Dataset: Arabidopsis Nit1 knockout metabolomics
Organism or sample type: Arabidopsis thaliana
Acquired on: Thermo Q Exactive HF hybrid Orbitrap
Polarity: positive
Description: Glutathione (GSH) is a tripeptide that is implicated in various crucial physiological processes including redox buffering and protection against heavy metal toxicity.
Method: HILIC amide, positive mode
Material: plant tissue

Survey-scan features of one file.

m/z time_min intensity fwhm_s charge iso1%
190.108 2.95 8.7e5 5 - -
209.154 2.96 4.1e6 9 - -
191.143 2.96 1.8e6 11 - -
226.005 2.96 8.6e5 5 - -
207.080 2.96 8.5e5 7 - -
225.059 2.97 1.3e6 3 - -
88.076 2.99 2.9e6 5 - -
124.087 2.99 1.5e6 14 - -
227.164 2.99 1.1e6 10 - -
538.229 3.00 5.0e6 9 1 25
289.056 3.00 1.1e6 8 - -
198.113 3.01 3.6e6 5 1 10
117.073 3.01 3.1e6 3 - -
134.100 3.01 1.0e6 3 - -
95.061 3.01 3.6e6 2 - -
129.102 3.01 2.2e6 22 1 4
92.037 3.01 1.3e6 5 - -
175.076 3.01 9.4e5 6 - -
113.035 3.02 1.2e6 4 - -
189.040 3.02 1.0e6 8 - -
143.082 3.02 9.9e5 6 - -
141.041 3.03 5.6e6 5 1 5
143.057 3.03 1.3e6 5 - -
197.117 3.03 1.2e6 6 - -
195.065 3.03 8.8e5 6 - -
100.076 3.04 6.8e6 6 - -
425.158 3.04 4.5e6 4 1 19
446.275 3.04 1.2e6 2 - -
124.087 3.04 2.1e6 11 1 6
135.117 3.05 7.1e6 5 - -
149.096 3.05 6.0e6 5 1 10
163.112 3.05 5.3e6 5 1 11
189.128 3.05 5.0e6 5 1 15
161.133 3.05 4.8e6 5 - -
204.114 3.05 2.3e6 3 1 10
119.086 3.05 2.3e6 5 1 9
151.076 3.05 1.0e6 6 - -
114.055 3.05 9.2e5 7 - -
97.076 3.05 2.7e6 2 1 3
192.069 3.05 1.1e6 4 - -
